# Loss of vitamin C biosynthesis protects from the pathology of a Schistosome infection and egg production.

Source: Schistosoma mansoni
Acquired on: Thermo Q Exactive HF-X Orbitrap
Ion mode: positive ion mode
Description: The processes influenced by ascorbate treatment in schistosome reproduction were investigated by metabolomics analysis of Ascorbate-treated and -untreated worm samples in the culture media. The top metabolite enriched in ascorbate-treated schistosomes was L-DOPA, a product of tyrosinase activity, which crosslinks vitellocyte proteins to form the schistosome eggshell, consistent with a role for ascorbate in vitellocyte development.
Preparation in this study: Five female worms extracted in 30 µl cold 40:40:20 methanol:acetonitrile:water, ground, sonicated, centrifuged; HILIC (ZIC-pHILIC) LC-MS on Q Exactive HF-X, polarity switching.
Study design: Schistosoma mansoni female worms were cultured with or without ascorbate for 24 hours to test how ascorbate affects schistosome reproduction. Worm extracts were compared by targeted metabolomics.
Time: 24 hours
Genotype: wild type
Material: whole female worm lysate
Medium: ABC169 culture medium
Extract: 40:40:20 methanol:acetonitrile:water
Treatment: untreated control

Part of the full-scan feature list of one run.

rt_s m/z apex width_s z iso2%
114 128.107 8.6e7 12 1 -
114 212.095 2.8e7 27 1 -
114 140.106 2.8e6 20 - -
115 118.086 4.6e8 6 1 -
118 104.107 3.9e6 5 - -
118 758.567 3.0e6 51 - -
120 118.086 4.1e8 7 - -
121 166.086 1.3e8 15 - -
121 123.055 6.5e7 15 - -
121 235.164 5.1e6 18 1 -
121 74.060 3.8e6 16 - -
121 288.289 3.8e6 37 1 -
121 786.598 3.6e6 20 1 -
123 118.086 5.1e8 10 1 -
123 782.568 1.5e7 22 1 16
123 810.598 1.1e7 19 1 -
123 808.583 5.9e6 20 1 -
123 806.567 5.3e6 23 1 -
123 834.598 3.3e6 23 1 -
123 74.096 2.7e6 14 - -
125 146.980 4.7e6 19 - -
125 127.123 4.2e6 7 - -
126 104.107 3.2e6 8 - -
132 156.041 4.5e6 7 - -
132 118.084 2.7e6 10 - -
133 144.982 2.7e7 22 - -
133 132.101 6.4e6 16 - -
141 104.107 3.3e6 5 - -
141 90.055 2.6e6 19 - -
142 118.086 4.8e8 16 - -
142 144.982 2.9e7 11 - -
145 118.086 4.9e8 8 - -
145 166.086 6.9e7 20 - -
145 132.101 7.1e6 5 - -
145 74.096 3.0e6 23 - -
149 88.075 5.0e6 25 - -
150 123.055 8.7e7 5 - -
150 760.583 1.0e7 31 1 -
151 118.110 3.1e6 8 - -
152 144.982 3.1e7 9 - -
152 132.101 7.6e6 5 1 -
152 127.123 3.4e6 5 - -
153 118.062 2.8e6 12 - -
157 123.055 1.1e8 8 - -
157 118.088 5.3e6 9 - -
157 118.089 3.7e6 3 - -
158 243.206 1.4e7 14 1 -
159 123.055 9.5e7 6 - -
159 282.279 3.4e7 10 1 1
159 272.185 2.5e7 10 1 -
159 300.289 2.2e7 8 1 2
159 701.556 3.9e6 15 1 -
159 120.080 3.0e6 12 - -
160 118.086 4.3e8 11 - -
160 146.980 3.3e7 5 - -
160 280.262 1.1e7 8 1 -
160 298.273 7.9e6 8 1 -
160 124.087 6.1e6 5 - -
161 550.385 1.7e7 7 1 -
161 208.154 7.5e6 7 - -
161 160.042 6.1e6 7 - -
161 242.283 6.0e6 12 1 -
161 335.105 4.2e6 7 1 -
161 176.070 3.7e6 7 1 -
161 572.369 3.4e6 8 1 -
161 395.398 2.8e6 9 1 -
162 131.118 4.5e7 5 1 -
162 86.096 2.6e7 5 1 -
162 202.180 2.6e7 11 1 -
162 132.101 1.2e7 5 - -
162 83.060 7.6e6 17 - -
162 548.369 5.7e6 7 1 -
162 104.107 4.4e6 6 - -
162 520.338 4.4e6 8 1 -
162 127.123 4.1e6 6 - -
162 552.400 3.7e6 7 1 -
162 326.377 3.2e6 6 1 -
163 123.055 3.0e8 6 1 -
163 496.339 2.3e8 6 1 3
163 524.370 2.1e8 6 1 3
163 522.354 5.1e7 6 1 -
163 482.358 1.1e7 6 1 -
163 520.338 8.9e6 8 1 -
163 544.338 7.2e6 7 1 -
163 508.374 6.1e6 8 1 -
163 480.343 5.7e6 6 1 -
163 510.354 5.5e6 6 - -
163 510.390 3.4e6 7 1 -
163 184.073 3.1e6 6 - -
163 494.322 2.8e6 6 1 -
163 343.295 2.7e6 5 - -
165 438.296 1.7e7 6 1 -
165 482.322 1.6e7 6 1 -
165 466.328 5.7e6 5 1 -
165 464.312 4.1e6 5 1 -
165 508.338 2.6e6 5 1 -
166 332.330 5.6e6 14 1 -
166 328.138 3.2e6 7 - -
166 454.291 2.8e6 6 1 -
167 166.086 2.0e7 12 1 -
168 118.086 5.6e8 8 1 -
170 118.086 5.9e8 8 1 -
171 235.119 1.1e8 8 1 -
171 119.089 2.8e7 5 - -
171 251.149 4.4e6 18 1 -
172 140.068 1.7e7 5 - -
172 132.102 1.2e7 5 - -
172 104.107 4.2e6 5 - -
172 257.146 3.6e6 5 - -
172 127.123 3.5e6 5 - -
174 118.086 5.5e8 5 1 -
175 118.086 4.2e8 6 1 -
180 118.086 7.6e8 12 1 -
180 119.089 4.0e7 30 - -
180 140.068 2.6e7 5 1 -
180 156.042 1.4e7 5 - -
180 104.107 1.1e7 5 - -
180 132.101 1.1e7 7 - -
180 74.096 8.0e6 6 - -
180 79.990 6.9e6 6 - -
180 127.123 6.7e6 5 - -
180 86.096 5.9e6 6 - -
180 105.042 3.6e6 8 - -
180 88.075 3.3e6 9 - -
183 212.095 2.7e7 20 - -
183 118.110 4.7e6 16 - -
184 332.330 9.3e6 7 1 3
184 118.088 7.4e6 22 1 -
184 118.062 3.9e6 6 1 -
184 178.122 2.9e6 9 1 -
188 524.369 4.4e6 11 1 -
188 782.567 3.0e6 14 1 -
188 760.583 2.6e6 14 1 -
191 118.110 3.8e6 7 - -
192 239.105 3.0e6 5 - -
193 118.110 4.9e6 10 - -
195 355.062 4.0e6 11 1 6
196 118.086 7.4e8 8 - -
196 212.095 2.5e7 11 - -
196 304.299 6.9e6 11 1 -
196 583.322 5.2e6 13 1 5
196 284.330 4.4e6 12 1 -
196 272.294 3.6e6 14 - -
196 601.332 2.8e6 13 1 5
197 341.304 4.1e6 9 1 -
199 118.086 6.0e8 8 - -
199 235.165 2.7e7 19 1 -
199 140.068 7.3e6 18 - -
199 83.060 6.9e6 15 - -
203 244.263 5.5e6 15 1 -
204 118.086 4.9e8 7 - -
209 118.086 2.5e8 3 - -
213 118.086 3.2e8 8 - -
218 83.060 6.8e6 6 - -
220 118.086 3.5e8 5 - -
224 166.086 4.8e6 18 - -
226 118.086 4.9e8 7 1 -
226 202.180 1.2e8 10 1 -
226 140.068 1.1e7 15 - -
226 86.096 3.3e6 8 - -
228 118.086 3.6e8 6 1 -
228 202.180 5.5e7 6 1 -
234 118.086 5.3e8 8 1 -
236 150.112 2.6e7 7 1 -
239 83.060 7.8e6 26 - -
239 118.063 3.2e6 5 - -
239 118.110 2.9e6 11 - -
241 118.086 3.0e8 5 - -
243 118.086 6.0e8 10 - -
243 134.117 6.6e6 23 - -
243 206.117 3.4e6 13 1 -
247 118.086 6.5e8 9 1 -
255 118.062 3.3e6 8 - -
257 118.110 5.4e6 6 - -
257 118.084 4.0e6 6 - -
259 114.066 2.1e7 6 1 11
262 118.086 8.5e8 8 - -
265 118.086 8.6e8 5 - -
267 118.086 9.1e8 9 - -
271 118.110 5.8e6 18 - -
271 166.086 4.6e6 21 - -
273 118.086 9.5e8 5 - -
273 74.096 3.5e6 35 - -
275 118.086 9.0e8 3 - -
278 118.086 9.4e8 6 - -
282 132.102 2.0e7 13 - -
283 140.068 4.7e7 16 - -
285 118.086 1.1e9 6 1 1
287 235.165 4.0e7 9 - -
287 156.042 3.4e7 7 - -
287 118.076 2.8e6 18 - -
289 86.096 8.5e6 13 - -
289 88.075 6.2e6 9 - -
291 118.086 1.3e9 11 1 -
293 118.086 1.2e9 5 1 6
293 273.120 7.7e6 18 - -
294 176.139 5.2e6 38 - -
295 166.086 1.2e8 8 - -
295 140.068 6.9e7 11 - -
295 132.102 4.7e7 13 - -
297 118.083 1.8e7 8 - -
298 166.086 1.6e8 3 1 -
298 120.081 9.9e7 7 - -
298 118.079 4.8e6 7 - -
300 118.109 1.1e7 5 - -
302 120.081 1.1e8 10 1 -
302 103.054 8.2e6 14 1 -
303 166.086 1.8e8 10 1 -
303 118.062 1.5e7 18 - -
304 140.068 7.7e7 10 - -
307 118.086 2.8e9 16 1 -
307 86.096 4.0e7 10 - -
310 118.094 6.7e6 7 - -
310 118.077 6.1e6 6 - -
312 118.086 2.9e9 7 - -
314 132.102 2.7e8 12 1 -
314 158.040 3.2e6 11 - -
315 119.089 1.7e8 10 - -
315 491.302 3.4e6 7 - -
316 132.102 2.9e8 10 1 -
316 140.068 1.1e8 14 1 -
316 86.096 7.8e7 8 1 -
316 257.147 7.4e7 9 1 -
316 156.042 6.8e7 32 - -
316 118.063 1.9e7 7 - -
316 273.120 1.6e7 8 1 -
316 165.050 2.9e6 24 - -
319 118.086 3.3e9 6 1 -
319 86.096 7.0e7 7 1 -
321 118.086 4.1e9 5 1 -
321 235.165 4.1e8 25 - -
321 352.243 6.8e6 14 1 -
321 119.083 6.5e6 9 - -
323 118.086 4.1e9 5 1 -
323 235.165 4.0e8 10 1 -
325 118.086 4.1e9 6 1 -
325 117.749 3.3e6 8 - -
327 132.102 1.4e8 6 - -
327 235.158 3.6e6 14 - -
328 119.083 6.4e6 6 - -
329 118.086 3.0e9 6 1 -
330 86.096 6.0e7 7 - -
331 132.102 1.6e8 9 - -
332 86.096 5.9e7 3 - -
332 118.062 8.6e6 8 - -
332 133.031 7.0e6 12 - -
333 150.058 6.2e7 10 1 2
333 353.115 9.0e6 9 1 -
334 241.101 5.4e7 3 - -
334 212.094 6.3e6 10 - -
336 239.097 1.1e7 11 - -
336 239.174 7.8e6 5 - -
336 239.038 5.5e6 8 - -
336 239.095 4.0e6 8 - -
336 356.183 3.6e6 8 - -
337 118.086 2.8e8 7 1 -
337 240.105 6.1e6 6 - -
337 240.103 3.9e6 16 - -
338 239.106 2.1e9 7 - -
338 261.087 3.3e7 12 - -
342 150.058 3.1e7 11 - -
342 277.061 2.2e7 12 1 -
342 297.158 1.2e7 5 1 -
342 499.185 1.1e7 17 1 7
342 239.036 9.2e6 8 - -
342 239.173 7.9e6 5 - -
342 737.283 4.9e6 10 1 -
342 515.159 2.7e6 18 - -
346 715.301 9.4e6 9 1 -
347 239.106 2.6e9 8 1 4
347 477.204 3.5e8 9 1 5
347 116.070 4.3e7 3 - -
347 118.088 4.9e6 11 - -
347 131.117 4.3e6 5 - -
347 356.183 3.9e6 8 - -
348 127.050 2.7e6 3 - -
349 188.070 1.2e7 8 1 -
350 205.097 1.1e7 9 1 -
351 116.070 5.9e8 5 - -
351 118.086 3.1e8 8 1 -
351 354.168 5.4e7 9 1 2
351 112.050 4.1e6 7 - -
354 118.086 2.6e8 5 1 -
355 327.157 2.9e6 11 - -
356 212.095 8.7e7 14 1 2
356 116.047 8.5e6 6 - -
359 116.070 1.8e9 8 1 -
359 70.065 1.0e8 6 - -
364 116.047 1.1e7 10 - -
364 116.068 1.1e7 7 - -
364 353.115 5.5e6 15 - -
364 116.063 3.6e6 16 - -
367 116.070 2.0e9 5 1 -
367 118.086 1.8e8 18 - -
368 70.065 1.0e8 10 - -
371 116.048 4.7e6 6 - -
371 116.076 3.3e6 12 - -
372 72.081 1.8e7 27 1 -
372 116.080 3.5e6 10 - -
373 116.077 6.8e6 7 - -
373 116.062 3.8e6 16 - -
375 116.071 2.2e9 5 1 -
375 70.065 1.3e8 6 1 -
375 117.074 1.3e8 22 1 -
376 71.068 4.8e6 25 - -
376 298.153 3.9e6 18 - -
377 116.070 2.3e9 8 1 -
379 130.159 2.0e7 7 1 -
380 70.065 1.3e8 6 1 -
380 116.047 1.1e7 12 - -
380 116.094 9.2e6 9 - -
380 116.068 9.1e6 5 - -
380 134.117 2.6e6 19 - -
381 240.108 2.6e7 6 - -
381 116.063 5.1e6 12 - -
381 116.078 4.9e6 22 - -
381 239.110 4.8e6 17 - -
382 70.065 1.1e8 7 - -
382 116.095 3.0e6 5 - -
383 354.168 4.4e7 12 1 3
383 113.107 1.9e7 3 - -
383 162.112 6.2e6 8 - -
385 146.117 1.5e8 5 1 -
385 87.044 1.7e7 5 - -
387 239.106 5.2e8 16 1 3
387 116.070 4.1e8 15 1 -
387 477.203 1.4e7 9 1 7
387 737.282 2.9e6 10 1 13
388 118.122 4.8e8 5 1 -
388 297.158 6.6e6 19 - -
389 118.122 5.2e8 7 1 -
389 113.107 2.6e8 3 1 -
389 119.126 3.1e7 6 1 -
389 100.112 1.5e7 6 - -
389 351.205 4.2e6 9 1 -
389 515.158 3.5e6 11 1 14
390 118.123 4.5e8 6 1 -
390 499.185 8.9e6 15 1 -
391 113.107 2.9e8 10 1 -
391 277.061 5.6e7 11 1 3
391 261.087 2.9e7 15 1 3
391 200.164 5.8e6 6 1 -
392 114.110 1.6e7 9 - -
392 158.154 1.6e7 7 1 -
393 70.065 5.2e6 7 - -
394 118.086 5.8e7 3 - -
396 161.165 3.0e7 7 1 -
396 178.134 1.8e7 7 1 -
396 116.107 3.6e6 7 1 -
397 162.112 6.1e7 10 1 -
397 74.096 1.3e7 3 1 -
397 181.028 1.1e7 11 1 -
397 165.051 7.4e6 11 - -
398 118.086 5.8e7 5 - -
399 74.096 1.6e7 3 1 -
400 123.044 8.2e6 10 1 -
401 136.076 1.9e7 10 1 -
401 104.107 1.8e7 3 - -
401 119.049 3.6e6 9 1 -
401 146.117 3.2e6 8 - -
402 116.070 9.2e7 19 - -
402 182.081 8.2e7 13 1 -
402 165.054 1.3e7 10 1 -
402 91.054 4.3e6 11 1 -
406 104.107 9.0e7 6 1 -
409 122.081 1.0e7 18 1 -
414 104.107 3.9e8 5 - -
416 104.107 4.9e8 5 1 -
420 104.107 5.0e8 5 1 -
421 116.070 6.6e7 10 - -
422 250.050 3.1e6 17 - -
423 166.053 1.1e7 7 1 2
424 104.107 5.4e8 11 1 -
425 234.076 3.1e6 16 - -
426 296.066 4.4e7 7 - -
426 90.055 2.5e7 5 - -
428 132.076 3.5e7 5 - -
428 120.065 1.4e7 10 - -
431 90.055 1.0e8 5 - -
432 104.107 4.9e8 5 - -
432 116.070 4.5e7 6 - -
433 120.065 3.1e7 6 - -
434 90.055 1.6e8 5 - -
435 104.107 4.0e8 10 - -
435 90.055 1.8e8 6 - -
435 132.065 1.8e7 12 1 -
437 116.070 4.2e7 12 - -
437 336.086 6.8e6 19 - -
437 147.076 3.1e6 5 - -
439 132.077 1.5e8 9 - -
439 90.054 4.5e6 12 - -
440 281.094 5.7e6 23 1 -
441 553.166 5.5e6 9 1 -
441 84.044 3.3e6 7 - -
441 526.195 3.2e6 8 2 -
442 90.055 3.4e8 6 - -
442 537.193 2.7e7 9 1 3
442 515.211 1.6e7 8 1 4
442 184.073 8.2e6 11 - -
442 124.999 2.6e6 11 - -
